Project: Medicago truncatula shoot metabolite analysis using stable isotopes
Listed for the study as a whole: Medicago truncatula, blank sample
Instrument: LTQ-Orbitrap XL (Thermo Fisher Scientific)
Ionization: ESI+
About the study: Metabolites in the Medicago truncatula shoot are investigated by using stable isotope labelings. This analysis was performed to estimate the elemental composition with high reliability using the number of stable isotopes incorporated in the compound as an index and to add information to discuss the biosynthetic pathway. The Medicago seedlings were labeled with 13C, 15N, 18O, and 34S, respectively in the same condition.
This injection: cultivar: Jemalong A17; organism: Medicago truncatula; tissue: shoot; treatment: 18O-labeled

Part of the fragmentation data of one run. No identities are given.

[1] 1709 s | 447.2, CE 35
{"mzs": [389.2,316.0,214.0,359.2,287.2,213.1,345.3,315.2,271.9,298.0],
 "intensities": [1000,552,533,407,366,225,217,193,104,48]}

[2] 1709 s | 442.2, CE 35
{"mzs": [352.1,351.2,250.0,249.0,369.9,276.1,277.1,318.0,368.9,248.1],
 "intensities": [1000,728,679,590,580,381,356,351,306,298]}

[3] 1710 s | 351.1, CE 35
{"mzs": [333.1,201.1,247.1,229.1,143.0,307.2,231.0,265.1,115.1,293.1],
 "intensities": [1000,893,220,118,105,64,51,46,41,32]}

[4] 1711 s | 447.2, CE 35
{"mzs": [389.2,214.1,316.1,359.2,287.2,315.4,213.1,345.3,272.1,298.0],
 "intensities": [1000,553,492,413,409,275,238,229,83,47]}

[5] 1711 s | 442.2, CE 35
{"mzs": [352.1,351.3,369.8,249.0,250.1,276.9,318.1,248.1,276.0,368.9],
 "intensities": [1000,634,613,539,522,458,361,335,297,266]}

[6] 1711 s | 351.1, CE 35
{"mzs": [333.0,201.0,247.1,143.0,229.0,265.0,231.0,307.2,293.0,129.0],
 "intensities": [1000,778,217,114,94,67,41,34,26,26]}

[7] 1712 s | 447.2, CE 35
{"mzs": [389.2,316.1,214.0,359.2,287.1,213.2,315.4,345.3,272.1,298.0],
 "intensities": [1000,484,467,400,395,266,252,243,89,52]}

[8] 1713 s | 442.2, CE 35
{"mzs": [352.0,350.9,249.0,250.0,370.1,276.0,277.0,318.0,355.1,248.1],
 "intensities": [1000,572,496,426,397,309,288,281,231,227]}

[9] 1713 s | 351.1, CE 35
{"mzs": [333.1,201.1,247.0,143.1,229.1,307.2,293.2,114.9,231.2,147.1],
 "intensities": [1000,734,210,113,88,71,39,36,34,27]}

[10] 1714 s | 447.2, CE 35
{"mzs": [389.2,214.1,316.0,359.1,287.1,315.3,345.3,213.1,271.9,298.0],
 "intensities": [1000,517,509,423,392,268,238,234,105,49]}

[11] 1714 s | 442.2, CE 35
{"mzs": [352.0,249.1,351.1,369.9,275.9,250.0,248.3,276.9,318.1,368.8],
 "intensities": [1000,547,518,489,398,376,338,335,289,286]}

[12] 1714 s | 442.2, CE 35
{"mzs": [353.0,249.1,352.0,371.0,251.1,351.1,278.0,277.0,370.1,250.1],
 "intensities": [1000,875,810,552,550,479,474,374,340,322]}

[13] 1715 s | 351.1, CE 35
{"mzs": [333.1,201.1,247.1,143.0,229.1,307.1,293.2,231.2,265.2,183.1],
 "intensities": [1000,697,205,103,99,62,43,36,34,27]}

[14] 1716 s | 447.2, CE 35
{"mzs": [389.2,316.2,214.1,287.2,359.2,315.4,345.3,213.1,271.9,298.0],
 "intensities": [1000,486,471,397,390,305,259,243,103,52]}

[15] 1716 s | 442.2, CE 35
{"mzs": [352.1,249.1,370.0,250.0,350.8,276.1,369.0,318.1,248.1,277.1],
 "intensities": [1000,604,588,571,410,405,351,315,292,291]}

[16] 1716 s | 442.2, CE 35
{"mzs": [353.0,249.1,370.9,251.0,351.1,352.2,278.0,277.2,318.9,356.2],
 "intensities": [1000,856,812,650,535,500,491,359,292,284]}

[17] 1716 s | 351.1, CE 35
{"mzs": [333.1,201.1,247.2,143.1,307.2,229.1,293.3,291.3,265.0,231.0],
 "intensities": [1000,640,187,96,93,73,52,49,48,47]}

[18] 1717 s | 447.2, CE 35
{"mzs": [389.2,214.0,316.1,359.2,287.1,315.4,345.3,213.1,272.0,298.0],
 "intensities": [1000,546,460,429,393,289,229,214,93,49]}

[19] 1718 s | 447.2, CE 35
{"mzs": [391.2,318.0,361.2,289.1,317.4,216.1,214.0,347.3,215.1,213.1],
 "intensities": [1000,437,418,369,307,298,227,192,145,108]}

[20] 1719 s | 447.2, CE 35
{"mzs": [389.2,316.1,214.1,359.2,287.1,213.2,315.3,345.3,272.2,298.0],
 "intensities": [1000,508,463,431,408,315,270,231,78,67]}

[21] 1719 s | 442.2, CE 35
{"mzs": [352.0,249.0,250.0,351.0,370.0,276.1,318.0,368.9,277.0,425.8],
 "intensities": [1000,545,475,389,389,334,258,230,216,207]}

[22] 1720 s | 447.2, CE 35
{"mzs": [390.2,317.1,214.1,316.1,360.2,215.1,287.1,389.3,288.2,346.4],
 "intensities": [1000,442,411,393,330,242,236,214,204,175]}

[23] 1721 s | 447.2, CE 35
{"mzs": [389.3,214.1,316.0,359.1,287.1,315.3,345.4,213.1,272.0,297.9],
 "intensities": [1000,497,493,419,362,265,233,232,89,54]}

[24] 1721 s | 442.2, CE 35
{"mzs": [352.0,249.0,425.3,350.9,370.1,275.9,250.1,355.1,277.0,318.0],
 "intensities": [1000,667,503,454,445,338,313,296,263,257]}

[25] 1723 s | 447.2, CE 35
{"mzs": [389.3,316.0,214.0,359.1,287.1,315.4,345.3,213.2,272.0,298.1],
 "intensities": [1000,379,352,337,288,274,178,148,92,40]}

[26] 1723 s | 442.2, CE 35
{"mzs": [352.0,411.2,425.3,350.9,249.0,250.0,276.1,370.0,317.8,247.1],
 "intensities": [1000,924,624,429,427,386,357,348,295,239]}

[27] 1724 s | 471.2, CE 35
{"mzs": [453.2,396.9,223.0,363.0,452.5,379.0,427.4,414.9,435.5,385.3],
 "intensities": [1000,846,400,361,353,279,220,206,183,172]}

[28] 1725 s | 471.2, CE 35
{"mzs": [453.0,396.9,379.1,222.8,363.3,396.2,414.8,427.3,452.2,380.5],
 "intensities": [1000,822,377,301,267,205,205,187,184,127]}

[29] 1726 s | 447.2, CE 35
{"mzs": [389.2,316.1,315.4,359.3,287.1,214.0,213.1,345.2,212.3,272.1],
 "intensities": [1000,270,232,230,129,111,90,81,32,23]}

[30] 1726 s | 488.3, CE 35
{"mzs": [470.9,470.2,452.7,456.1,223.1,444.3,414.9,443.3,380.8,472.0],
 "intensities": [1000,218,82,52,44,37,37,36,29,28]}

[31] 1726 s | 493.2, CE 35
{"mzs": [287.1,435.2,405.2,361.9,391.4,271.9,315.9,361.3,289.2,257.1],
 "intensities": [1000,291,266,129,113,39,38,35,32,14]}

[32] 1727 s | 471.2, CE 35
{"mzs": [452.9,396.9,379.1,362.9,381.0,222.9,414.8,427.5,249.0,166.8],
 "intensities": [1000,776,366,264,207,188,159,131,85,80]}

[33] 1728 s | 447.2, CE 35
{"mzs": [389.3,316.1,359.2,315.3,213.0,287.1,345.3,214.1,297.9,127.1],
 "intensities": [1000,285,197,169,66,61,44,39,21,17]}

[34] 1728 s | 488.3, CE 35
{"mzs": [470.9,470.1,452.8,443.3,456.3,380.9,222.9,396.9,455.1,478.9],
 "intensities": [1000,161,119,52,47,31,29,28,25,24]}

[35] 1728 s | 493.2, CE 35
{"mzs": [287.1,405.2,435.2,391.3,362.0,361.3,316.1,272.1,289.2,315.4],
 "intensities": [1000,293,281,110,107,58,34,32,31,16]}

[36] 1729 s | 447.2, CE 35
{"mzs": [389.2,316.0,315.4,359.2,213.0,287.1,345.3,214.0,127.1,297.9],
 "intensities": [1000,279,186,182,75,55,33,19,19,15]}

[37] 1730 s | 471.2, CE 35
{"mzs": [452.8,397.0,427.3,415.0,363.0,379.2,223.1,381.1,435.4,339.0],
 "intensities": [1000,769,337,247,244,235,185,172,81,77]}

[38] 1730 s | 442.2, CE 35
{"mzs": [411.2,425.3,320.3,352.1,177.9,399.3,351.0,369.9,176.8,369.3],
 "intensities": [1000,356,142,135,89,88,75,70,69,67]}

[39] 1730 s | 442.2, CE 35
{"mzs": [353.1,412.1,425.4,176.8,426.4,371.1,411.1,251.2,249.2,352.2],
 "intensities": [1000,786,782,778,754,672,527,508,354,289]}

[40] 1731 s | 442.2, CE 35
{"mzs": [351.1,176.9,368.8,424.6,249.0,176.2,231.1,423.1,276.0,317.0],
 "intensities": [1000,787,602,499,416,123,97,87,68,67]}

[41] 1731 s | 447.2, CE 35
{"mzs": [389.2,316.0,315.4,359.2,213.0,287.1,345.3,126.9,297.9,214.1],
 "intensities": [1000,262,188,181,76,50,30,20,16,14]}

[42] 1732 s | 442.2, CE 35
{"mzs": [411.2,425.3,352.0,176.9,399.3,249.2,369.4,423.4,320.1,397.4],
 "intensities": [1000,671,234,213,129,128,124,106,99,95]}

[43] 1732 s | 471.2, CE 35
{"mzs": [453.1,397.1,427.3,415.1,452.5,379.2,396.5,435.2,383.2,363.0],
 "intensities": [1000,549,547,462,309,291,210,199,185,185]}

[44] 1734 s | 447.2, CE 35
{"mzs": [389.3,316.1,359.2,315.3,213.1,287.1,345.3,212.4,214.2,127.0],
 "intensities": [1000,285,185,164,53,48,35,24,18,17]}

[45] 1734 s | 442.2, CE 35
{"mzs": [411.3,425.4,352.1,399.4,424.7,176.9,369.1,351.0,370.1,410.7],
 "intensities": [1000,834,439,243,243,230,209,182,165,150]}

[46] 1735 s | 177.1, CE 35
{"mzs": [159.1,149.1,160.1,135.1,121.1,131.1,107.1,135.9,133.1,134.3],
 "intensities": [1000,780,770,488,244,239,179,171,166,141]}

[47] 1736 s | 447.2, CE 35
{"mzs": [389.3,315.9,359.2,315.2,213.0,287.0,345.3,214.1,127.1,298.1],
 "intensities": [1000,296,180,126,84,62,37,28,19,15]}

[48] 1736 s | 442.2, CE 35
{"mzs": [425.1,411.2,352.1,370.0,176.7,351.1,369.1,393.3,249.1,177.5],
 "intensities": [1000,486,412,320,297,280,245,230,210,208]}

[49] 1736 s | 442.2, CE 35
{"mzs": [426.6,371.0,353.2,176.8,249.1,251.1,351.0,398.3,425.8,401.3],
 "intensities": [1000,703,600,489,385,366,340,300,275,243]}

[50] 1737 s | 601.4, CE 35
{"mzs": [581.0,583.3,561.1,555.9,557.2,562.9,514.9,526.9,503.3,513.4],
 "intensities": [1000,671,442,242,213,200,197,136,132,132]}

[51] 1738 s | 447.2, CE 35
{"mzs": [389.2,316.1,315.3,359.2,287.1,212.9,214.0,345.3,403.3,429.3],
 "intensities": [1000,309,186,185,96,89,69,50,42,30]}

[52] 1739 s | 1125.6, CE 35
{"mzs": [819.5,1063.7,947.6,1081.3,786.6,570.2,619.3,638.3,715.9,1026.5],
 "intensities": [1000,777,694,677,530,501,472,447,419,417]}

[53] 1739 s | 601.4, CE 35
{"mzs": [583.0,581.0,514.3,592.1,555.4,565.4,563.3,561.1,560.0,564.7],
 "intensities": [1000,824,460,196,187,182,176,175,148,145]}

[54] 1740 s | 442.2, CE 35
{"mzs": [351.0,368.9,176.8,249.1,424.5,423.3,395.4,425.3,247.1,276.0],
 "intensities": [1000,646,570,525,466,443,220,169,163,159]}

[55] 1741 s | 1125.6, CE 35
{"mzs": [819.8,1063.6,1081.6,619.2,981.4,649.4,1039.4,947.4,1065.4,963.5],
 "intensities": [1000,994,877,766,401,389,361,359,329,274]}

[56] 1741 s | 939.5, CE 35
{"mzs": [921.3,895.3,683.3,922.4,887.8,659.6,736.6,732.4,851.2,733.5],
 "intensities": [1000,848,425,392,270,267,250,234,224,212]}

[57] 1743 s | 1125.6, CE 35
{"mzs": [1107.4,1080.7,949.5,441.3,1081.6,819.7,569.1,1049.5,1063.3,461.3],
 "intensities": [1000,913,896,885,862,823,717,707,546,506]}

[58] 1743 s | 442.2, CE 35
{"mzs": [351.2,424.4,369.1,249.0,176.8,276.1,368.4,423.6,317.0,350.4],
 "intensities": [1000,893,851,755,736,470,432,315,306,303]}

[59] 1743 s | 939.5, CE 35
{"mzs": [894.9,895.7,921.5,691.4,920.3,681.2,737.4,521.3,659.2,919.4],
 "intensities": [1000,771,540,443,426,414,331,310,282,219]}

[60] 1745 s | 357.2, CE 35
{"mzs": [235.0,253.1,339.1,320.9,207.2,338.1,217.3,181.1],
 "intensities": [1000,340,249,26,26,22,19,16]}

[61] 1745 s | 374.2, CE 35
{"mzs": [357.0,235.0,253.1,338.9,355.4],
 "intensities": [1000,270,118,103,12]}

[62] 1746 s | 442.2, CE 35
{"mzs": [424.4,350.9,368.9,249.0,176.9,423.4,354.2,317.1,276.0,247.1],
 "intensities": [1000,845,795,682,656,303,271,258,192,185]}

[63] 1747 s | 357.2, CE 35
{"mzs": [235.0,253.0,339.0,338.1,321.1,207.2,217.1],
 "intensities": [1000,326,157,30,23,23,13]}

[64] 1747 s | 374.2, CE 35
{"mzs": [357.0,235.0,253.1,338.9,337.9],
 "intensities": [1000,286,122,78,12]}

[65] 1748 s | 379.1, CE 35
{"mzs": [335.2,275.2,293.3,231.2,361.3,362.1,360.6,291.4,363.0,359.3],
 "intensities": [1000,955,215,188,60,28,27,23,15,13]}

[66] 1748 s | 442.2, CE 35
{"mzs": [424.3,369.0,351.1,177.0,249.1,425.0,423.2,191.3,294.3,276.1],
 "intensities": [1000,884,631,518,398,253,163,149,140,135]}

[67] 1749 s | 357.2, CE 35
{"mzs": [235.1,253.1,338.9,320.9,207.2,217.2,337.5,181.2],
 "intensities": [1000,323,177,27,24,16,13,11]}

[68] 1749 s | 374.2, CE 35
{"mzs": [357.0,235.0,253.1,338.9,217.1],
 "intensities": [1000,279,113,74,12]}

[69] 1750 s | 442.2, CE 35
{"mzs": [424.5,368.9,176.8,351.1,249.1,423.3,317.0,247.1,354.1,231.2],
 "intensities": [1000,941,561,455,315,300,173,139,101,92]}

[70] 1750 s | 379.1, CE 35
{"mzs": [335.2,275.2,293.3,231.3,361.2,362.2,363.0,291.4,360.5,319.4],
 "intensities": [1000,952,192,161,49,35,33,24,23,15]}

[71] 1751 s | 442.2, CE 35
{"mzs": [424.5,369.0,177.0,423.1,249.0,351.1,176.3,368.3,420.8,425.5],
 "intensities": [1000,936,591,291,257,212,186,181,97,82]}

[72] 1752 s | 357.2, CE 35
{"mzs": [235.1,253.1,339.3,338.6,181.2,321.1,207.2,217.2],
 "intensities": [1000,318,192,80,51,42,26,20]}

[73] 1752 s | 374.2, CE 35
{"mzs": [357.0,235.1,253.0,339.0,311.2,329.2,338.2,288.1,355.4,217.1],
 "intensities": [1000,245,112,77,19,14,12,11,10,10]}

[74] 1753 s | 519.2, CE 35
{"mzs": [475.4,433.3,271.3],
 "intensities": [1000,48,11]}

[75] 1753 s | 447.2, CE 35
{"mzs": [389.2,212.0,315.9,359.1,315.2,345.2,333.2,403.2,287.1,214.0],
 "intensities": [1000,329,197,180,142,95,39,33,31,29]}

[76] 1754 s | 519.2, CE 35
{"mzs": [475.3,476.4,433.4,271.3,434.4],
 "intensities": [1000,215,47,12,11]}

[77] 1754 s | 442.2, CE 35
{"mzs": [424.6,369.0,176.8,248.9,351.2,389.0,423.6,247.0,350.5,231.1],
 "intensities": [1000,782,464,363,296,278,228,169,153,127]}

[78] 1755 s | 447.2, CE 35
{"mzs": [389.2,212.0,359.2,315.2,316.1,403.4,345.2,333.3,287.2,429.3],
 "intensities": [1000,328,201,162,157,102,75,42,37,31]}

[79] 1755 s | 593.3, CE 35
{"mzs": [549.4,574.8,575.5,561.2,507.4,421.3,551.5,495.4,557.4,489.4],
 "intensities": [1000,592,459,431,399,366,355,289,270,266]}

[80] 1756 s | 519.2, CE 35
{"mzs": [475.4,476.4,433.3],
 "intensities": [1000,227,42]}

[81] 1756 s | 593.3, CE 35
{"mzs": [575.3,549.3,573.4,551.3,495.3,535.2,345.1,507.2,287.3,469.2],
 "intensities": [1000,731,488,470,395,265,255,242,238,222]}

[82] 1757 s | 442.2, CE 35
{"mzs": [389.1,424.4,249.2,351.0,231.1,368.8,406.8,371.1,285.2,177.1],
 "intensities": [1000,904,714,549,536,529,459,344,333,323]}

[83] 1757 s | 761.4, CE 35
{"mzs": [473.2,743.7,423.4,655.4,717.6,425.4,717.0,741.3,599.4,471.4],
 "intensities": [1000,851,785,494,441,439,385,335,325,281]}

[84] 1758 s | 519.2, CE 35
{"mzs": [475.3,476.3,433.4,313.3,434.4,271.2,501.2],
 "intensities": [1000,238,61,19,15,15,14]}

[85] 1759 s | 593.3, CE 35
{"mzs": [549.2,575.2,495.5,531.5,551.2,565.8,357.1,573.4,461.0,287.1],
 "intensities": [1000,899,797,359,304,246,187,177,163,150]}

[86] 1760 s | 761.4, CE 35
{"mzs": [717.4,729.3,743.2,473.2,598.5,423.4,741.1,467.2,587.5,435.2],
 "intensities": [1000,826,787,770,521,459,396,388,317,307]}

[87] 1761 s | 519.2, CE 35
{"mzs": [475.3,433.3,313.2,415.4,501.2,271.3],
 "intensities": [1000,80,65,35,24,13]}

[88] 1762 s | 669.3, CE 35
{"mzs": [637.3,546.2,652.2,636.5,651.3,351.0,625.3,545.4,649.0,605.3],
 "intensities": [1000,377,254,198,109,71,61,55,49,43]}

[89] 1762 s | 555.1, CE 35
{"mzs": [519.1,307.2,537.1,349.2,415.3,373.3,289.2,501.2,305.2,475.1],
 "intensities": [1000,669,321,240,136,87,80,70,57,29]}

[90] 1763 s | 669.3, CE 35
{"mzs": [637.3,546.3,636.4,652.2,651.3,351.2,516.3,545.4,605.4,625.4],
 "intensities": [1000,408,347,259,169,85,83,83,64,64]}

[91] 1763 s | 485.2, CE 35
{"mzs": [338.9,441.3,467.2,429.1,237.2,320.9,410.8,249.1,231.1,394.8],
 "intensities": [1000,438,376,365,341,332,290,225,221,219]}

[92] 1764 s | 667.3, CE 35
{"mzs": [635.4,478.2,544.3,634.8,650.2,649.3,603.3,514.2,623.2,349.0],
 "intensities": [1000,436,411,355,264,187,186,83,81,59]}

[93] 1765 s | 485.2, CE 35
{"mzs": [339.0,467.1,411.0,429.0,237.0,321.1,394.9,466.4,390.8,338.3],
 "intensities": [1000,448,370,359,333,318,263,246,199,191]}

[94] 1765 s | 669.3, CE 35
{"mzs": [637.2,546.3,652.1,636.2,651.3,479.2,351.3,605.3,516.2,545.2],
 "intensities": [1000,405,324,202,173,89,68,53,48,45]}

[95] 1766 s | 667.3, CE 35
{"mzs": [635.2,478.2,603.3,544.3,650.1,649.5,634.5,559.2,617.2,479.2],
 "intensities": [1000,470,311,302,192,150,124,37,35,34]}

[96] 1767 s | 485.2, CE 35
{"mzs": [338.9,466.6,429.1,410.9,467.3,237.2,321.0,363.2,249.0,377.1],
 "intensities": [1000,475,424,386,319,312,261,226,196,190]}

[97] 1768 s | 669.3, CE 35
{"mzs": [637.4,546.3,636.8,652.1,651.0,625.4,605.4,516.3,479.2,649.4],
 "intensities": [1000,606,468,336,171,135,107,104,84,56]}

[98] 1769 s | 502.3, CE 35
{"mzs": [485.1,483.3,484.4,429.2,470.2,492.7,378.1,457.5,493.5,337.1],
 "intensities": [1000,644,542,312,268,247,246,210,204,187]}

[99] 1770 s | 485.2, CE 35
{"mzs": [237.2,441.2,217.2,339.0,466.8,411.2,467.4,429.1,321.0,439.3],
 "intensities": [1000,704,413,401,369,218,186,177,177,155]}

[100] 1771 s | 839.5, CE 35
{"mzs": [821.3,613.0,795.5,803.1,822.6,622.1,388.5,819.1,737.1,749.6],
 "intensities": [1000,680,608,463,453,270,262,236,225,207]}
